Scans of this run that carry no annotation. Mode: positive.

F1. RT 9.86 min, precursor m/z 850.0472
97.0633	36
111.0785	41
123.0774	49
139.0757	41
141.0670	36
154.9969	32
173.9968	34
175.9841	71
181.0829	56
211.0896	52
227.9258	102
228.9122	59
236.9597	34
243.9502	36
245.9330	130
246.9230	40
248.9178	80
319.9321	54
347.9868	38
431.9536	30
543.9529	30
563.9687	61
655.9649	45
675.9785	204
808.0002	999
809.0012	156
847.4451	33
850.0416	69

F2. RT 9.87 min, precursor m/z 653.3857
95.0497	58
97.0652	53
99.0445	69
101.0362	37
109.0662	50
110.1117	39
113.0595	78
123.0417	65
123.0765	37
137.0560	119
140.0036	49
152.1504	44
177.0873	55
181.0853	51
183.0583	48
191.0730	42
193.0820	48
209.0789	39
221.1233	63
249.0802	48
265.1099	38
289.1465	41
311.1859	45
337.1772	47
345.1437	51
369.1916	61
607.3820	51
653.3818	999

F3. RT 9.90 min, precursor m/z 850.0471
97.0636	107
123.0411	56
123.0810	64
147.1217	55
164.9600	63
173.9912	60
197.0896	57
215.9655	88
225.9322	88
227.9271	120
228.9077	118
229.9214	135
243.9449	69
245.9349	149
248.9122	115
254.9693	62
283.1158	74
331.1030	55
335.1779	61
377.2335	68
457.1963	77
523.9616	65
543.9570	106
583.9732	57
675.9815	122
808.0051	999
809.0105	258
850.0527	130

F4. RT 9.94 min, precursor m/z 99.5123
81.0338	198
83.0841	314
88.0045	999
88.0968	281
93.9987	330
97.0083	570

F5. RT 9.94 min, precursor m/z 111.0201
78.9988	376
79.9970	183
83.9966	129
84.0204	21
84.0620	24
84.9442	45
88.0043	808
89.0031	222
91.0048	43
97.0096	999
98.0027	336
98.0340	30
98.9620	27
98.9974	94
106.0154	233
111.0217	47

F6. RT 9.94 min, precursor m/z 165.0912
105.0407	462
109.0992	475
119.0384	350
120.0813	999
121.0854	599
124.0867	412
134.1016	425

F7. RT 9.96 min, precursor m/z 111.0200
79.0007	244
79.9943	22
83.9966	331
84.9957	157
88.0044	999
89.0019	573
94.0014	85
97.0102	920
97.9991	277
98.9620	77
100.0142	410
101.0078	85
106.0156	161
107.0152	192
109.0195	101

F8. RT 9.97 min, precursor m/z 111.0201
78.9987	418
79.0567	47
83.0615	65
83.0921	86
83.9954	69
84.9466	144
88.0049	999
89.0020	390
91.0579	39
91.9163	78
95.0225	69
97.0093	950
98.0084	140
98.9612	39
98.9977	148
106.0140	302
107.0125	222

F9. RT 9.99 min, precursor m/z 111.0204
78.9989	371
83.9964	414
88.0041	999
89.0026	262
89.9988	66
91.0077	70
93.0010	70
97.0093	656
97.9542	45
98.0038	168
100.0147	178
106.0151	619
107.0099	49
109.0178	45
111.0220	53

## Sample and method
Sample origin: Slackia isoflavoniconvertens
MS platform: maXis
Preparation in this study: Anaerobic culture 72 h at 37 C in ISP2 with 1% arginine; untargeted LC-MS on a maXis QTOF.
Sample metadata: setting: anaerobic, 37 C; medium: ISP2 with 1% arginine; method: maXis; time: 72 h; strain: OB21GAM31
Dataset: UCSF E lenta cultures of 30 isolates
